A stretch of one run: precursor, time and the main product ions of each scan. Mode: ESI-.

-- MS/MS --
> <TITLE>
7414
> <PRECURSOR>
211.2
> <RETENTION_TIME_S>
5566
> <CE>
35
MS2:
peak 71.1 9
peak 84.8 5
peak 95.1 12
peak 97.1 5
peak 99.1 2
peak 110.8 6
peak 117.1 8
peak 126.6 3
peak 135.1 6
peak 144.9 3
peak 152.9 13
peak 155.2 2
peak 167.0 37
peak 169.2 3
peak 171.0 3
peak 183.1 34
peak 185.2 4
peak 193.0 52
peak 195.1 100
peak 207.1 4

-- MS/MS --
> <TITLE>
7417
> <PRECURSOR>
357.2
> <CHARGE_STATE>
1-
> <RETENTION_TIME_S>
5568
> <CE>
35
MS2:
peak 213.2 2
peak 215.1 2
peak 229.3 4
peak 231.2 2
peak 243.1 5
peak 257.2 4
peak 263.3 3
peak 271.2 4
peak 273.3 2
peak 285.1 4
peak 297.3 5
peak 299.3 7
peak 313.1 2
peak 321.3 3
peak 323.4 6
peak 339.3 100
peak 341.2 23

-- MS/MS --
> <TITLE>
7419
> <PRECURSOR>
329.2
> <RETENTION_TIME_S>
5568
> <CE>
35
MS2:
peak 249.3 27
peak 267.2 8
peak 269.2 3
peak 285.2 4
peak 293.3 7
peak 311.2 100
peak 313.3 9

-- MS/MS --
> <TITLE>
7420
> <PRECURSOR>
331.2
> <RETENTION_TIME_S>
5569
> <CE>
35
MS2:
peak 125.2 6
peak 152.8 3
peak 185.2 5
peak 191.1 4
peak 198.1 4
peak 219.3 2
peak 234.8 2
peak 251.3 40
peak 253.2 2
peak 261.2 6
peak 262.9 4
peak 269.1 25
peak 270.8 3
peak 285.1 5
peak 285.9 2
peak 287.1 4
peak 289.2 5
peak 295.2 2
peak 299.4 7
peak 312.6 15
peak 313.3 100
peak 314.4 6

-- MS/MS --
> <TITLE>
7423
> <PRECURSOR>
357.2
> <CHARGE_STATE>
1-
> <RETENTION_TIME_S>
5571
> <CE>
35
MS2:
peak 171.2 3
peak 201.1 3
peak 215.2 5
peak 229.2 2
peak 231.4 2
peak 243.1 3
peak 257.2 5
peak 263.2 3
peak 271.2 11
peak 273.3 2
peak 283.2 3
peak 285.3 5
peak 287.3 2
peak 297.3 6
peak 299.4 6
peak 313.1 4
peak 314.1 2
peak 315.3 2
peak 321.3 3
peak 323.3 9
peak 325.3 2
peak 339.3 100
peak 340.0 2
peak 341.3 24

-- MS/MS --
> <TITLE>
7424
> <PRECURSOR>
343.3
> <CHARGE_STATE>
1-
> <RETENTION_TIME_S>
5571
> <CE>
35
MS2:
peak 211.0 2
peak 255.3 2
peak 275.1 2
peak 283.4 2
peak 285.1 3
peak 299.2 3
peak 311.4 14
peak 325.3 100
peak 327.4 4

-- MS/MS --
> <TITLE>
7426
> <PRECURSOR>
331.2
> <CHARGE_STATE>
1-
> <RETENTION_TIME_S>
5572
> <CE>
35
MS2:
peak 218.8 2
peak 237.1 4
peak 251.3 50
peak 253.3 5
peak 262.9 2
peak 267.1 2
peak 268.2 28
peak 269.3 15
peak 272.7 7
peak 285.1 19
peak 295.2 14
peak 299.2 12
peak 313.3 100
peak 315.3 4

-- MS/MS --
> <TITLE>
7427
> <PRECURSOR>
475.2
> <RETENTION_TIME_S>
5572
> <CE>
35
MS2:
peak 152.8 22
peak 159.2 5
peak 166.2 5
peak 169.2 10
peak 185.1 7
peak 206.4 6
peak 267.4 13
peak 333.4 24
peak 335.0 7
peak 347.4 8
peak 373.4 13
peak 385.0 6
peak 403.1 23
peak 414.7 8
peak 421.2 21
peak 422.2 5
peak 425.3 12
peak 428.6 8
peak 429.2 13
peak 431.1 73
peak 435.3 6
peak 439.1 15
peak 443.2 9
peak 443.9 9
peak 457.3 100
peak 457.9 38
peak 458.5 13
peak 459.3 8

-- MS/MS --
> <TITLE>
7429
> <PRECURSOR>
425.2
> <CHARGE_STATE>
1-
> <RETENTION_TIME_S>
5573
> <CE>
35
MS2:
peak 219.0 6
peak 242.0 10
peak 255.2 5
peak 259.3 6
peak 277.5 5
peak 279.5 10
peak 293.2 8
peak 307.4 13
peak 327.4 17
peak 335.5 9
peak 353.4 43
peak 357.1 14
peak 363.6 4
peak 365.2 16
peak 367.3 32
peak 380.7 20
peak 381.5 10
peak 382.2 3
peak 383.4 3
peak 389.5 6
peak 407.2 100
peak 408.4 14
peak 410.0 3

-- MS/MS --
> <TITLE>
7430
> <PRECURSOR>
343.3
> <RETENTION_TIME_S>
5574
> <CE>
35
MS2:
peak 249.3 4
peak 281.5 4
peak 307.1 2
peak 311.2 7
peak 325.3 100
peak 327.4 4

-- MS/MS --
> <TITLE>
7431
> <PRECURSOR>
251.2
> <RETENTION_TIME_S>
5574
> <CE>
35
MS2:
peak 82.9 4
peak 85.0 2
peak 183.4 4
peak 195.1 10
peak 207.1 8
peak 209.2 100
peak 210.0 2
peak 214.9 4
peak 223.2 7
peak 233.1 22
peak 251.2 5

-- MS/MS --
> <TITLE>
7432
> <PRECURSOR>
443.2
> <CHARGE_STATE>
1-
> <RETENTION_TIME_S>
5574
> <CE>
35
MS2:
peak 175.9 7
peak 176.9 5
peak 189.0 4
peak 199.0 4
peak 207.1 4
peak 241.0 4
peak 295.3 5
peak 317.2 4
peak 327.2 9
peak 335.3 7
peak 337.2 4
peak 341.4 6
peak 353.3 27
peak 355.6 5
peak 359.4 5
peak 381.5 6
peak 383.5 5
peak 387.5 100
peak 389.4 11
peak 391.6 5
peak 396.3 4
peak 399.2 10
peak 407.0 14
peak 415.5 10
peak 424.3 17
peak 425.3 36
peak 426.2 11
peak 427.4 5

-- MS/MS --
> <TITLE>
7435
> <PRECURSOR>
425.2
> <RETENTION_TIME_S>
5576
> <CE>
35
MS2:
peak 131.1 9
peak 137.3 9
peak 173.1 4
peak 217.1 17
peak 248.1 4
peak 297.3 18
peak 303.8 9
peak 307.1 6
peak 309.3 7
peak 327.3 6
peak 331.3 5
peak 339.7 9
peak 346.4 5
peak 353.6 7
peak 356.3 8
peak 363.1 10
peak 368.2 6
peak 369.0 6
peak 370.1 5
peak 370.8 5
peak 378.3 7
peak 379.5 32
peak 381.2 33
peak 389.1 18
peak 406.8 14
peak 407.4 100
peak 408.4 11
peak 409.9 8

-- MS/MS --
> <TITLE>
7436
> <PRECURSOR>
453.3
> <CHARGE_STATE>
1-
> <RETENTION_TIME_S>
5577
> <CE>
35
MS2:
peak 407.4 100
peak 409.3 3
peak 434.6 3
peak 435.4 6

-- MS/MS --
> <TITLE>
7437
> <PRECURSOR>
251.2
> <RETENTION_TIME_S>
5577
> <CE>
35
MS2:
peak 105.1 2
peak 109.1 3
peak 195.2 3
peak 207.2 9
peak 209.2 100
peak 214.9 4
peak 223.2 4
peak 233.2 10
peak 235.3 5
peak 251.2 5

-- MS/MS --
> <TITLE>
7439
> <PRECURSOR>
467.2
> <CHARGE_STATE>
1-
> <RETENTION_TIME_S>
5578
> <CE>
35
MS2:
peak 421.1 2
peak 423.1 6
peak 448.1 2
peak 449.3 100
peak 450.4 33
peak 451.3 2

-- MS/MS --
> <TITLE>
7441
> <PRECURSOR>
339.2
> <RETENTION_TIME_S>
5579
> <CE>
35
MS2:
peak 183.0 8
peak 245.2 2
peak 247.2 2
peak 271.3 11
peak 293.2 4
peak 295.1 6
peak 321.3 100
peak 322.1 3
peak 323.4 20

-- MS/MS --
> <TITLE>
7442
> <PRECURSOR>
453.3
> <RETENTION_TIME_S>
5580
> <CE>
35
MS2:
peak 407.4 100
peak 435.1 8
peak 435.9 2

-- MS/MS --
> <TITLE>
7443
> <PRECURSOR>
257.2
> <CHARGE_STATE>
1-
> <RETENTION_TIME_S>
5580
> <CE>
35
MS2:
peak 115.0 5
peak 141.2 2
peak 149.2 3
peak 183.1 4
peak 185.2 7
peak 189.9 2
peak 197.0 9
peak 211.3 16
peak 213.1 50
peak 215.0 7
peak 221.1 5
peak 222.0 3
peak 227.2 6
peak 239.2 100
peak 240.2 3
peak 241.2 16

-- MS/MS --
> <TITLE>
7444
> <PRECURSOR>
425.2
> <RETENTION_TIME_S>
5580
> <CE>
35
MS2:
peak 241.4 12
peak 254.2 10
peak 271.1 16
peak 283.4 9
peak 325.3 12
peak 333.6 8
peak 335.5 26
peak 338.9 12
peak 339.5 9
peak 345.4 12
peak 349.4 9
peak 351.3 19
peak 353.2 40
peak 355.6 22
peak 357.3 45
peak 363.4 45
peak 365.4 22
peak 371.4 21
peak 379.4 15
peak 381.2 43
peak 382.3 13
peak 387.2 26
peak 388.8 21
peak 389.4 43
peak 397.1 11
peak 405.4 8
peak 407.3 100
peak 408.1 18

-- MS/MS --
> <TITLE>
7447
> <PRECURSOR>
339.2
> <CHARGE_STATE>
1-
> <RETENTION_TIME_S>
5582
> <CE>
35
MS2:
peak 183.0 8
peak 245.3 6
peak 271.3 11
peak 275.3 5
peak 277.3 2
peak 295.3 7
peak 311.3 4
peak 321.2 100
peak 323.3 15

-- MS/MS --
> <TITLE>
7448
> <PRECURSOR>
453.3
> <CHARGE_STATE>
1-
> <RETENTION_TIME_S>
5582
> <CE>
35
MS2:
peak 391.6 3
peak 407.4 100
peak 409.0 4
peak 417.1 2
peak 435.0 15

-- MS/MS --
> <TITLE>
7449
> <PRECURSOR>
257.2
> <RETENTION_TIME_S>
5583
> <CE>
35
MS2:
peak 75.0 4
peak 92.9 2
peak 107.0 2
peak 140.9 2
peak 143.2 3
peak 167.0 3
peak 168.9 7
peak 170.2 5
peak 171.2 7
peak 177.1 3
peak 195.2 10
peak 199.2 3
peak 201.1 4
peak 202.8 2
peak 211.2 41
peak 213.2 20
peak 215.0 3
peak 220.9 11
peak 225.5 2
peak 229.1 5
peak 237.4 9
peak 239.1 100
peak 240.1 14
peak 241.1 10

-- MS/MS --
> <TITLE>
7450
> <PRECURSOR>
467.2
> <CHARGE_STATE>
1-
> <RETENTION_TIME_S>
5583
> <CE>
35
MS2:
peak 213.0 3
peak 405.5 2
peak 422.2 2
peak 431.3 4
peak 448.7 15
peak 449.4 100
peak 450.4 44
peak 451.4 5

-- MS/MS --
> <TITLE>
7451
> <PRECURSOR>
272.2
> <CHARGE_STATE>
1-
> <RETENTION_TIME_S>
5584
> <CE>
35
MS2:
peak 92.9 5
peak 152.6 4
peak 173.0 3
peak 210.3 4
peak 220.1 3
peak 225.1 7
peak 226.2 46
peak 228.3 11
peak 235.0 3
peak 236.2 24
peak 244.0 4
peak 252.4 2
peak 254.2 100
peak 255.0 12
peak 256.0 6

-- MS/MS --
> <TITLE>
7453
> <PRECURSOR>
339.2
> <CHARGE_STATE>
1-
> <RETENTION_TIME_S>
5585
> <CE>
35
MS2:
peak 129.0 2
peak 183.1 9
peak 255.1 2
peak 271.2 20
peak 295.2 9
peak 321.2 100
peak 322.1 3
peak 323.3 15

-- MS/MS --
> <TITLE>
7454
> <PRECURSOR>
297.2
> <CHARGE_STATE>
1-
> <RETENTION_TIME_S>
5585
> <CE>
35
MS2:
peak 141.0 2
peak 181.3 2
peak 183.2 6
peak 184.0 6
peak 209.2 3
peak 225.2 6
peak 237.0 4
peak 239.2 4
peak 241.2 2
peak 253.3 100
peak 254.3 3
peak 255.3 5
peak 261.9 23
peak 279.2 76
peak 280.1 2

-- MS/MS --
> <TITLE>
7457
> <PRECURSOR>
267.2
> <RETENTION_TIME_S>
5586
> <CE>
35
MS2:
peak 205.2 2
peak 223.2 7
peak 239.3 8
peak 249.3 100

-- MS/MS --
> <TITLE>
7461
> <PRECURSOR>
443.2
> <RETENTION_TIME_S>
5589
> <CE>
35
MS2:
peak 157.0 8
peak 188.2 8
peak 257.2 7
peak 266.9 12
peak 294.2 8
peak 337.4 12
peak 339.2 10
peak 341.5 9
peak 351.6 13
peak 353.3 20
peak 355.4 12
peak 357.3 8
peak 367.3 8
peak 371.6 11
peak 375.0 7
peak 385.6 11
peak 387.4 100
peak 388.5 16
peak 389.5 20
peak 397.2 28
peak 398.5 7
peak 399.3 36
peak 400.1 9
peak 407.4 23
peak 409.0 7
peak 422.1 7
peak 424.7 35
peak 425.4 43

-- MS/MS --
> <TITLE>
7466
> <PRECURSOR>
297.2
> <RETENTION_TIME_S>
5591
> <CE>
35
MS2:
peak 183.0 16
peak 195.3 5
peak 213.2 3
peak 225.2 13
peak 233.2 2
peak 235.4 3
peak 237.3 2
peak 239.2 3
peak 253.3 100
peak 254.3 2
peak 262.0 37
peak 265.0 2
peak 279.3 48
peak 280.0 5

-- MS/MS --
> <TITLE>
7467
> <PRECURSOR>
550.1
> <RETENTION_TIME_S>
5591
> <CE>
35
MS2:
peak 201.9 2
peak 219.9 76
peak 235.2 3
peak 330.1 2
peak 401.1 2
peak 406.1 3
peak 454.3 100
peak 479.4 4
peak 482.1 3
peak 490.5 3
peak 492.2 4
peak 499.0 3
peak 503.7 9
peak 505.4 11
peak 506.5 7
peak 511.3 3
peak 514.1 37
peak 531.3 4
peak 532.2 6
peak 533.2 10
peak 535.3 3

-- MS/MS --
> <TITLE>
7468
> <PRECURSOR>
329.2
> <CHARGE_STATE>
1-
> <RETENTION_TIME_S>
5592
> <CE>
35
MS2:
peak 235.4 5
peak 249.3 27
peak 267.2 7
peak 269.0 3
peak 285.1 6
peak 293.2 15
peak 311.3 100
peak 312.3 4
peak 313.5 5

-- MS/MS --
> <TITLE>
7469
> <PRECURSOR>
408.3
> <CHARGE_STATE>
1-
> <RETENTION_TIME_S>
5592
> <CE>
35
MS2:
peak 344.5 3
peak 389.3 25
peak 390.3 100

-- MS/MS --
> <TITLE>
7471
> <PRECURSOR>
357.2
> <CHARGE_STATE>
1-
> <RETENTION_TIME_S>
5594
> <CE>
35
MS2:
peak 171.2 2
peak 187.0 2
peak 199.1 4
peak 201.0 2
peak 215.2 3
peak 227.2 3
peak 229.2 4
peak 243.2 3
peak 245.1 2
peak 257.2 3
peak 263.3 3
peak 271.2 7
peak 283.2 3
peak 285.3 7
peak 297.2 4
peak 299.3 6
peak 315.2 2
peak 321.4 6
peak 323.4 2
peak 339.4 100
peak 340.2 2
peak 341.3 19

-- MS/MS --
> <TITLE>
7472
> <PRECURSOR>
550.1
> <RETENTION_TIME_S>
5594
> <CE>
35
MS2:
peak 182.9 3
peak 188.8 5
peak 201.8 18
peak 219.8 54
peak 230.1 5
peak 243.9 3
peak 263.8 3
peak 318.1 5
peak 339.2 3
peak 357.7 3
peak 386.8 5
peak 391.3 3
peak 403.1 8
peak 454.3 100
peak 462.7 6
peak 478.2 3
peak 487.5 3
peak 503.1 3
peak 504.2 15
peak 505.4 22
peak 506.1 7
peak 513.7 15
peak 514.4 44
peak 521.8 3
peak 531.2 5
peak 532.2 28
peak 533.0 8
peak 535.6 7

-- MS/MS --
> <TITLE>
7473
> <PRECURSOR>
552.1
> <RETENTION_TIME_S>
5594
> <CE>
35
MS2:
peak 181.3 6
peak 203.8 8
peak 219.9 36
peak 221.2 5
peak 221.9 37
peak 282.6 11
peak 405.1 8
peak 455.3 33
peak 456.2 100
peak 467.5 15
peak 475.8 5
peak 479.6 7
peak 483.2 6
peak 489.6 7
peak 490.2 5
peak 496.6 7
peak 505.1 7
peak 506.2 28
peak 507.2 18
peak 508.2 18
peak 509.2 20
peak 514.1 15
peak 516.0 19
peak 519.2 7
peak 533.5 25
peak 534.4 39
peak 535.3 8
peak 543.8 6

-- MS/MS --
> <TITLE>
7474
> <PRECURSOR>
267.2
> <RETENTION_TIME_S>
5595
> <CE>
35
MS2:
peak 97.8 2
peak 209.2 3
peak 221.3 3
peak 223.2 7
peak 225.3 5
peak 239.3 8
peak 249.2 100

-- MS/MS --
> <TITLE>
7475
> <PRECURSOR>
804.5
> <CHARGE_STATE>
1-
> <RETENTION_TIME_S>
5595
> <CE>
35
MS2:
peak 474.5 4
peak 505.4 2
peak 542.9 5
peak 717.4 2
peak 730.1 3
peak 740.6 5
peak 742.3 12
peak 758.4 100
peak 760.7 3
peak 768.5 4
peak 786.1 12
peak 786.7 7

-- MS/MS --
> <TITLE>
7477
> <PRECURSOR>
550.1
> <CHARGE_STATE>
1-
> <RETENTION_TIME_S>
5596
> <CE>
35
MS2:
peak 166.9 3
peak 201.8 14
peak 219.8 67
peak 454.3 100
peak 476.2 3
peak 477.5 6
peak 503.7 4
peak 504.6 3
peak 505.4 7
peak 506.4 3
peak 512.0 2
peak 514.3 33
peak 531.4 8
peak 532.2 15
peak 533.8 3
peak 535.4 7
peak 541.8 4

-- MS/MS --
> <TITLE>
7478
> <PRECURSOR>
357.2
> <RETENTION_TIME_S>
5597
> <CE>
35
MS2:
peak 184.9 2
peak 201.1 3
peak 215.2 3
peak 227.2 3
peak 229.1 3
peak 231.1 2
peak 241.1 2
peak 243.1 6
peak 257.2 4
peak 273.3 3
peak 285.4 5
peak 297.2 6
peak 299.3 6
peak 311.3 5
peak 313.1 12
peak 315.4 6
peak 321.0 2
peak 322.0 2
peak 323.2 6
peak 339.3 100
peak 340.2 3
peak 341.3 19

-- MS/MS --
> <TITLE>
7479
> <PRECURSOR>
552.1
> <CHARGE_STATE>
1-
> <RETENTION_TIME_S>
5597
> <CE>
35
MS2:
peak 166.9 4
peak 201.9 3
peak 203.9 37
peak 219.9 37
peak 221.8 83
peak 325.7 4
peak 425.4 9
peak 454.3 7
peak 455.3 40
peak 456.3 100
peak 477.5 11
peak 479.3 11
peak 495.5 9
peak 505.5 9
peak 506.2 21
peak 507.1 25
peak 508.4 18
peak 514.5 21
peak 515.4 12
peak 516.2 18
peak 523.3 3
peak 531.6 5
peak 533.3 11
peak 534.2 17
peak 535.6 7
peak 536.2 5
peak 542.6 5
peak 552.3 3

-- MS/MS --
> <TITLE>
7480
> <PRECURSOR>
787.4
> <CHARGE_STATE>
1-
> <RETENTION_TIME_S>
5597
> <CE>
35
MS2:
peak 441.4 5
peak 454.3 11
peak 455.4 18
peak 456.2 100
peak 457.2 27
peak 632.5 2
peak 740.6 3
peak 741.3 5
peak 748.7 9
peak 749.8 11
peak 750.5 7
peak 751.6 6
peak 769.5 4

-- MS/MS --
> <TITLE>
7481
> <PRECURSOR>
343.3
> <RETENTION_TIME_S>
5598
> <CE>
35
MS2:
peak 247.7 3
peak 253.4 2
peak 271.3 3
peak 280.4 2
peak 283.6 4
peak 293.2 2
peak 299.4 8
peak 300.5 2
peak 311.3 6
peak 325.4 100

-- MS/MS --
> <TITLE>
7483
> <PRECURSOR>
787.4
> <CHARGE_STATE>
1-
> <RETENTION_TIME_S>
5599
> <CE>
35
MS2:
peak 441.2 3
peak 454.3 9
peak 455.4 24
peak 456.3 100
peak 457.3 23
peak 748.7 6
peak 749.7 4
peak 750.6 12
peak 751.6 3
peak 755.9 2
peak 768.6 3
peak 769.6 3

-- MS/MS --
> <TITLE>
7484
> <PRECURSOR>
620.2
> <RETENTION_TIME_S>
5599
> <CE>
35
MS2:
peak 243.7 3
peak 290.0 5
peak 299.0 2
peak 321.2 5
peak 490.2 3
peak 506.5 4
peak 508.0 4
peak 524.3 6
peak 529.1 4
peak 556.7 2
peak 570.6 2
peak 574.2 100
peak 576.5 4
peak 582.3 9
peak 584.4 3
peak 588.6 8
peak 592.0 2
peak 598.1 2
peak 601.2 7
peak 602.1 13
peak 605.9 3
peak 610.7 8

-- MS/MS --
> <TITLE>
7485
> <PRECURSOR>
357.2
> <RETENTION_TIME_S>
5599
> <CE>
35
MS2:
peak 201.0 4
peak 215.2 3
peak 229.2 3
peak 243.2 2
peak 257.1 5
peak 263.1 3
peak 269.2 2
peak 271.3 4
peak 285.2 6
peak 287.2 3
peak 297.4 4
peak 299.3 5
peak 313.2 2
peak 315.3 5
peak 321.2 3
peak 323.3 7
peak 339.3 100
peak 340.4 3
peak 341.3 19

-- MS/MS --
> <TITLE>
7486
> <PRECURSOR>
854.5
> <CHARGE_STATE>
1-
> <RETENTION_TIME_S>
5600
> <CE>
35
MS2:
peak 260.2 4
peak 272.0 3
peak 352.1 4
peak 478.3 5
peak 506.4 8
peak 524.3 18
peak 525.3 11
peak 555.5 9
peak 556.5 3
peak 585.3 3
peak 618.4 3
peak 710.3 3
peak 713.1 4
peak 716.3 3
peak 731.8 6
peak 740.8 3
peak 741.5 3
peak 756.4 3
peak 758.6 12
peak 761.3 3
peak 769.9 8
peak 808.6 67
peak 809.5 100
peak 811.1 4
peak 818.3 11
peak 819.4 13
peak 826.4 6
peak 836.8 3

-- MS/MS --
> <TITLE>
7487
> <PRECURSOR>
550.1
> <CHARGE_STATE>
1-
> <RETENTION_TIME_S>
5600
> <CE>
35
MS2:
peak 167.0 5
peak 219.9 21
peak 221.0 14
peak 221.9 58
peak 259.0 6
peak 284.9 5
peak 300.0 6
peak 329.2 5
peak 371.3 5
peak 411.0 5
peak 416.5 8
peak 441.4 6
peak 455.6 52
peak 456.3 100
peak 491.2 10
peak 493.2 9
peak 496.6 6
peak 505.7 12
peak 506.7 46
peak 507.8 22
peak 508.5 6
peak 514.3 18
peak 515.4 16
peak 516.3 21
peak 529.8 6
peak 533.2 11
peak 534.2 16
peak 535.6 5

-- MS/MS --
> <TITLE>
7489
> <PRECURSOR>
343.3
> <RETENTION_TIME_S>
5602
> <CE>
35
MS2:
peak 297.0 2
peak 299.0 6
peak 311.2 6
peak 325.2 100
peak 326.1 4
peak 327.2 5

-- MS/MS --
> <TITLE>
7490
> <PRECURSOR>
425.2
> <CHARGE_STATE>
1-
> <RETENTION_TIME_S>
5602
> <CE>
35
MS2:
peak 178.6 13
peak 264.1 4
peak 328.3 5
peak 333.4 14
peak 337.9 8
peak 351.3 23
peak 353.4 7
peak 357.1 15
peak 363.6 7
peak 367.3 28
peak 379.4 9
peak 381.4 56
peak 386.0 11
peak 388.7 6
peak 396.5 4
peak 407.3 100
peak 408.3 14
peak 410.3 5

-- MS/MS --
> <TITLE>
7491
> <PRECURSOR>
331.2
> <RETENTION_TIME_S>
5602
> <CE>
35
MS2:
peak 225.4 4
peak 240.9 3
peak 243.6 2
peak 251.3 61
peak 253.0 6
peak 260.3 3
peak 268.7 19
peak 269.4 7
peak 284.9 24
peak 295.2 9
peak 299.4 4
peak 301.3 4
peak 311.2 4
peak 312.4 22
peak 313.3 100

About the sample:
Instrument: LTQ-FT (Thermo Fisher Scientific)
This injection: blank injection
Study: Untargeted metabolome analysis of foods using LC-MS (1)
